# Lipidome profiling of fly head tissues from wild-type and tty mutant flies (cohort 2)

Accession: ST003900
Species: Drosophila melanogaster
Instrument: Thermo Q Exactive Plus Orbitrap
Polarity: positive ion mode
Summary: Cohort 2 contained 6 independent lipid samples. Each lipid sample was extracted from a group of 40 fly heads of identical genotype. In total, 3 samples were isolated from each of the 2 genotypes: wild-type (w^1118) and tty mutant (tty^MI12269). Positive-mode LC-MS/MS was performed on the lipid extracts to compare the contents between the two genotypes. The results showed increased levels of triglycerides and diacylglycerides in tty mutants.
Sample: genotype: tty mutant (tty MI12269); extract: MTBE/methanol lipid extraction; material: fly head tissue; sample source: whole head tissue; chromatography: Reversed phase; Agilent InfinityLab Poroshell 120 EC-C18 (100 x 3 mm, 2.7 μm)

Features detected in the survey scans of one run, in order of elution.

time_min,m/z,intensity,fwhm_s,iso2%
11.06,335.166,5.6e5,12,51
11.06,385.219,1.8e5,14,-
11.06,395.188,1.8e5,12,-
11.06,719.391,1.7e5,13,40
11.06,710.439,1.6e5,13,-
11.06,929.655,1.6e5,11,-
11.07,320.206,2.9e5,19,-
11.07,323.255,2.2e5,13,-
11.08,417.169,3.6e5,15,-
11.08,759.027,2.5e5,17,-
11.08,423.188,1.6e5,13,-
11.09,401.197,1.3e6,14,-
11.09,327.218,5.3e5,12,-
11.09,709.436,3.7e5,13,-
11.09,925.519,2.8e5,24,-
11.09,687.442,2.3e5,13,-
11.09,703.419,2.2e5,14,-
11.09,622.418,2.1e5,13,-
11.09,1034.412,2.1e5,7,-
11.09,621.425,1.7e5,10,-
11.09,421.292,1.5e5,11,-
11.10,445.277,4.8e5,15,-
11.10,736.512,2.3e5,17,-
11.10,1029.457,2.3e5,9,-
11.10,497.287,2.0e5,12,-
11.10,494.360,1.8e5,15,-
11.11,597.401,1.3e5,9,-
11.12,365.266,1.6e5,12,-
11.13,408.308,6.1e5,10,-
11.13,305.245,5.2e5,9,-
11.13,685.426,1.5e5,15,-
11.13,469.330,1.4e5,7,-
11.14,489.217,3.0e5,20,-
11.14,737.014,1.7e5,15,-
11.16,409.311,1.9e5,9,-
11.19,552.402,2.1e5,10,-
11.19,610.488,1.3e5,10,-
11.19,470.420,1.3e5,12,-
11.20,934.420,1.4e5,9,-
11.21,306.276,5.1e5,14,-
11.21,714.499,1.9e5,15,-
11.21,926.523,1.4e5,25,-
11.22,473.431,1.4e5,9,-
11.24,313.211,1.5e5,15,-
11.26,510.355,1.2e6,11,-
11.26,430.258,3.2e5,15,-
11.27,532.337,3.0e5,12,-
11.27,482.360,2.4e5,12,-
11.27,692.486,1.4e5,12,-
11.29,427.273,4.8e5,11,35
11.29,476.422,4.7e5,7,35
11.29,344.984,1.3e5,12,-
11.30,959.459,3.1e5,6,-
11.30,905.122,1.4e5,13,-
11.31,434.375,6.4e5,9,33
11.32,958.456,3.7e5,9,-
11.32,916.409,2.3e5,10,25
11.32,940.412,2.2e5,4,-
11.32,918.887,1.6e5,9,-
11.33,335.330,9.1e5,12,-
11.33,371.307,5.0e5,11,-
11.33,317.320,4.7e5,12,-
11.33,943.420,1.8e5,10,-
11.33,904.620,1.7e5,13,-
11.33,566.462,1.7e5,12,-
11.33,1058.961,1.4e5,5,-
11.33,413.315,1.3e5,12,-
11.34,906.376,5.8e5,9,-
11.34,414.300,5.4e5,13,-
11.34,413.306,1.9e5,10,-
11.34,1047.965,1.8e5,9,-
11.34,356.292,1.5e5,18,-
11.34,1087.963,1.4e5,7,-
11.35,903.899,2.6e5,10,-
11.35,915.837,1.4e5,7,-
11.35,488.446,1.3e5,15,-
11.36,948.351,1.6e5,8,-
11.36,318.323,1.4e5,12,-
11.37,523.303,4.3e5,11,-
11.37,1185.571,3.2e5,10,29
11.38,902.896,1.1e6,8,-
11.38,989.352,7.0e5,11,21
11.38,908.854,6.7e5,9,-
11.38,910.358,6.0e5,15,-
11.38,1046.460,3.6e5,8,-
11.38,888.377,3.2e5,13,-
11.38,415.273,3.1e5,11,-
11.38,493.303,2.8e5,9,-
11.38,409.345,2.5e5,12,-
11.38,882.607,2.3e5,12,-
11.38,443.223,2.1e5,11,-
11.38,393.169,1.6e5,11,-
11.38,375.323,1.6e5,13,-
11.38,365.266,1.5e5,11,-
11.38,343.284,1.3e5,11,-
11.38,333.295,1.3e5,11,-
11.38,518.347,2.5e5,10,-
11.38,861.095,2.0e5,15,-
11.38,475.173,1.5e5,10,-
11.40,310.310,4.8e5,13,-
11.41,377.197,4.0e5,11,-
11.41,355.215,3.0e5,11,-
11.41,317.185,3.0e5,9,-
11.41,478.177,3.0e5,11,-
11.41,421.277,2.8e5,10,-
11.41,377.345,2.5e5,12,-
11.41,459.352,1.8e5,12,-
11.41,365.302,1.8e5,16,-
11.41,522.436,1.7e5,11,-
11.41,437.255,1.5e5,11,-
11.41,345.218,1.5e5,10,-
11.41,547.458,1.4e5,10,-
11.42,332.292,6.2e5,13,-
11.42,465.217,3.4e5,11,-
11.42,360.318,2.5e5,13,-
11.43,463.300,1.7e5,9,-
11.44,376.342,9.4e5,13,-
11.44,579.433,2.2e5,9,-
11.44,323.195,1.3e5,13,-
11.44,359.315,1.1e6,12,-
11.44,341.305,3.6e5,15,-
11.44,459.200,2.5e5,11,-
11.45,433.335,4.0e5,13,-
11.45,397.271,2.0e5,12,-
11.46,860.593,2.0e5,15,-
11.48,437.287,1.3e6,15,-
11.48,545.504,5.9e5,17,-
11.48,411.325,2.3e5,13,-
11.48,465.207,1.6e5,29,-
11.48,502.410,1.5e5,10,-
11.49,562.164,3.0e5,11,-
11.50,838.580,2.5e5,17,-
11.51,452.321,2.0e5,15,-
11.51,557.209,3.7e5,12,-
11.51,334.270,2.5e5,11,-
11.51,939.375,1.5e5,10,-
11.53,605.449,2.1e5,5,-
11.54,377.320,2.8e5,13,-
11.55,817.069,2.3e5,13,-
11.55,483.365,1.6e5,11,-
11.56,451.318,6.5e5,13,-
11.56,395.330,3.8e5,15,-
11.56,485.216,1.4e5,17,-
11.56,441.288,1.3e5,11,-
11.57,872.528,2.2e5,13,-
11.58,631.464,1.1e6,11,10
11.58,343.201,1.0e6,11,-
11.58,419.185,3.6e5,12,61
11.58,318.938,3.5e5,22,-
11.58,305.245,3.4e5,11,-
11.58,816.567,2.7e5,13,-
11.58,625.447,2.1e5,10,-
11.58,603.466,1.9e5,10,-
11.58,381.267,1.9e5,12,-
11.58,425.204,1.8e5,13,-
11.58,311.294,1.8e5,12,-
11.58,478.410,1.5e5,11,-
11.58,396.334,1.3e5,15,-
11.59,403.213,8.0e5,13,-
11.59,381.231,7.1e5,12,-
11.59,491.233,4.7e5,14,-
11.59,447.293,3.9e5,13,-
11.59,713.467,2.8e5,10,-
11.59,425.311,2.7e5,11,17
11.59,397.203,1.8e5,11,-
11.59,469.238,1.5e5,16,-
11.59,593.402,1.5e5,9,-
11.59,588.447,1.4e5,9,-
11.60,321.240,3.0e5,16,-
11.60,877.483,1.4e5,13,-
11.60,397.240,1.3e5,10,-
11.63,351.287,4.2e5,12,-
11.63,329.233,4.0e5,12,-
11.63,794.554,2.7e5,12,-
11.63,804.468,2.3e5,16,-
11.63,344.204,2.3e5,10,-
11.64,356.279,1.0e6,10,-
11.64,782.487,7.2e5,15,-
11.64,353.302,2.3e5,11,-
11.64,439.339,2.2e5,10,-
11.64,773.043,1.9e5,15,-
11.64,434.384,1.6e5,10,-
11.64,321.210,1.4e5,12,-
11.64,331.203,5.2e5,11,-
11.64,506.418,1.9e5,13,-
11.65,336.326,1.1e6,11,-
11.65,542.360,1.7e5,7,-
11.66,567.380,5.8e5,10,-
11.66,825.448,3.0e5,16,-
11.66,545.398,2.3e5,8,-
11.66,537.405,1.8e5,8,-
11.66,848.528,1.8e5,13,-
11.66,846.426,1.6e5,18,-
11.67,510.451,8.9e5,13,-
11.67,540.340,6.9e5,12,-
11.67,441.355,3.4e5,11,-
11.67,354.336,2.2e5,10,-
11.67,376.318,2.1e5,9,-
11.67,453.333,1.9e5,19,-
11.67,691.473,1.4e5,12,-
11.67,332.206,1.3e5,10,-
11.69,772.541,2.9e5,10,-
11.70,812.294,2.1e5,13,-
11.70,494.347,2.0e5,11,-
11.70,790.312,1.6e5,13,-
11.70,824.444,6.1e5,17,-
11.70,750.528,2.1e5,12,-
11.71,498.382,4.7e5,12,-
11.72,418.352,1.9e5,12,-
11.72,452.870,1.9e5,65,-
11.72,495.269,1.7e5,8,-
11.73,423.308,6.4e5,11,-
11.73,499.302,4.2e5,12,-
11.73,429.240,2.0e5,12,-
11.75,383.315,1.9e5,12,-
11.75,380.313,1.7e5,11,-
11.75,728.515,1.6e5,12,-
11.76,559.519,9.2e5,14,7
11.76,493.408,4.5e5,12,-
11.76,395.313,2.3e5,13,-
11.76,561.535,2.2e5,18,-
11.76,480.395,1.8e5,12,-
11.76,751.030,1.5e5,14,-
11.76,757.484,2.2e5,16,-
11.76,500.306,1.5e5,12,-
11.77,436.342,5.7e5,11,-
11.78,464.373,2.9e5,10,-
11.78,433.307,2.0e5,13,-
11.79,409.271,2.7e5,13,-
11.79,778.462,2.0e5,16,-
11.80,416.373,8.1e5,12,-
11.80,756.481,4.9e5,16,-
11.81,473.439,3.8e5,14,-
11.81,444.404,3.3e5,13,-
11.82,312.326,6.1e5,18,-
11.82,334.308,3.0e5,10,-
11.82,520.363,2.1e5,20,-
11.82,807.501,1.5e5,13,-
11.82,365.302,1.4e5,12,-
11.83,824.528,3.5e5,12,15
11.83,525.318,3.2e5,12,-
11.83,320.292,3.0e5,10,-
11.83,417.376,1.9e5,13,-
11.83,472.436,1.3e6,14,-
11.83,547.519,9.2e5,12,-
11.83,829.483,2.8e5,13,-
11.85,857.518,4.1e5,11,-
11.85,598.491,2.0e5,16,-
11.86,313.329,1.3e5,17,-
11.87,874.543,1.4e6,13,-
11.87,879.499,8.8e5,12,-
11.87,548.523,3.7e5,12,-
11.87,901.481,3.5e5,11,15
11.87,660.504,1.7e5,11,-
11.88,858.521,1.9e5,12,-
11.89,597.487,4.6e5,15,-
11.90,547.472,2.9e5,17,-
11.90,919.137,1.4e5,11,-
11.92,896.622,1.5e5,10,-
11.93,918.635,1.4e5,13,-
11.95,848.442,4.0e5,15,-
11.95,732.480,2.5e5,16,-
11.95,682.486,2.2e5,11,-
11.95,897.124,1.7e5,13,-
11.95,498.451,1.5e5,12,-
11.97,736.512,2.4e5,12,-
11.98,434.311,2.3e5,32,-
11.98,431.262,1.3e5,25,-
11.99,849.445,1.9e5,13,-
11.99,344.984,1.4e5,26,-
12.00,383.292,8.9e5,9,4
12.00,605.465,4.8e5,13,-
12.00,875.111,1.8e5,11,-
12.00,826.961,1.8e5,11,-
12.00,627.447,1.7e5,12,-
12.00,331.260,1.3e5,9,-
12.01,430.258,4.4e5,25,-
12.01,390.394,2.5e5,8,-
12.01,711.647,2.4e5,8,-
12.01,741.467,1.5e5,15,-
12.01,449.321,1.4e5,14,-
12.02,852.596,2.2e5,9,-
12.03,552.196,2.8e5,12,-
12.03,444.274,1.4e5,25,-
12.04,874.609,1.7e5,15,-
12.04,650.475,1.6e5,13,-
12.06,877.480,2.6e5,17,-
12.06,834.520,2.2e5,15,-
12.06,853.098,2.1e5,9,-
12.06,647.491,1.6e5,12,-
12.07,855.498,8.5e5,16,-
12.08,850.543,1.2e6,16,17
12.08,664.517,2.5e5,12,-
12.08,830.583,2.2e5,12,-
12.08,828.465,1.9e5,15,-
12.09,573.487,8.0e5,18,-
12.09,704.652,7.9e5,6,11
12.09,833.517,5.7e5,13,-
12.09,573.535,4.2e5,16,-
12.09,608.428,1.8e5,11,-
12.09,442.367,1.6e5,12,-
12.09,405.299,1.5e5,20,-
12.10,878.484,1.4e5,13,-
12.11,333.219,9.4e5,11,-
12.12,495.569,2.1e5,12,-
12.12,439.462,1.9e5,7,-
12.12,574.538,1.6e5,12,-
12.13,397.415,2.0e5,10,-
12.14,369.383,5.9e5,13,-
12.14,319.252,2.4e5,9,-
12.14,334.222,2.3e5,10,-
12.15,385.331,1.5e5,18,-
12.15,337.104,7.9e5,20,-
12.15,494.565,5.6e5,10,-
12.15,394.337,4.5e5,12,-
12.15,411.430,2.9e5,10,-
12.15,397.390,2.6e5,12,-
12.16,808.569,2.4e5,15,-
12.16,407.313,2.0e5,22,-
12.16,341.351,1.4e5,10,-
12.17,903.496,8.7e5,11,-
12.17,762.527,5.6e5,15,-
12.17,371.351,4.4e5,12,-
12.17,767.482,3.8e5,12,-
12.17,601.509,1.8e5,12,-
12.17,788.296,1.8e5,17,-
12.18,388.378,6.7e5,12,-
12.18,321.315,5.5e5,11,-
12.18,586.243,4.4e5,9,-
12.18,826.543,4.2e5,13,-
12.18,443.329,3.7e5,10,-
12.18,809.517,2.4e5,12,-
12.18,853.480,1.8e5,9,-
12.18,810.277,1.6e5,12,-
12.18,817.546,1.6e5,10,-
12.19,809.071,2.7e5,10,-
12.19,786.556,2.0e5,13,-
12.19,370.387,1.6e5,12,-
12.20,493.248,2.2e5,12,-
12.21,699.664,4.0e5,9,-
12.21,768.486,1.6e5,13,-
12.21,789.464,1.4e5,15,-
12.21,322.318,1.4e5,11,-
12.21,590.195,1.4e6,11,-
12.21,442.326,1.2e6,11,-
12.21,666.576,4.3e5,9,-
12.21,831.498,4.2e5,12,-
12.21,488.394,2.5e5,14,-
12.21,443.304,2.4e5,18,-
12.21,677.494,2.3e5,12,-
12.21,396.394,2.2e5,11,-
12.21,405.228,2.0e5,11,-
12.21,451.318,1.9e5,10,-
12.21,399.177,1.7e5,94,-
12.21,465.207,1.6e5,13,-
12.21,635.495,1.6e5,10,-
12.21,487.384,1.5e5,7,-
12.21,745.500,1.4e5,10,-
12.21,879.567,1.4e5,13,-
12.22,411.245,1.1e6,12,-
12.22,698.472,2.8e5,12,-
12.22,345.216,2.4e5,9,-
12.22,508.472,2.2e5,12,-
12.22,822.501,2.1e5,10,-
12.23,787.058,1.8e5,9,-
12.23,383.246,1.8e5,10,-
12.24,332.149,2.2e5,62,-
12.24,827.546,2.1e5,11,-
12.24,449.308,2.0e5,10,-
12.24,493.349,1.4e5,8,-
12.25,465.318,1.2e6,11,-
12.25,600.506,7.7e5,15,-
12.26,676.490,4.8e5,15,-
12.26,865.985,1.3e5,12,-
12.27,461.366,3.9e5,11,-
12.27,805.936,1.7e5,12,-
12.27,350.341,1.5e5,9,-
12.27,765.045,1.5e5,11,-
12.27,789.546,3.6e5,10,-
12.27,778.631,2.0e5,9,-
12.29,866.486,1.3e5,11,-
12.30,788.542,7.6e5,12,-
12.30,549.487,7.5e5,12,12
12.30,829.479,7.1e5,15,-
12.30,472.399,6.4e5,12,-
12.30,400.350,6.1e5,15,-
12.30,738.527,5.8e5,12,-
12.30,734.496,5.3e5,12,-
12.30,793.498,4.3e5,11,-
12.30,417.376,3.3e5,12,-
12.30,744.432,3.0e5,12,-
12.30,850.457,2.9e5,13,-
12.30,465.355,2.8e5,12,-
12.30,721.501,1.8e5,10,-
12.30,523.300,1.7e5,10,-
12.30,489.354,1.6e5,13,-
12.30,815.481,1.5e5,9,-
12.30,771.516,1.5e5,8,-
12.31,765.464,1.6e5,6,-
12.32,437.362,2.7e5,13,-
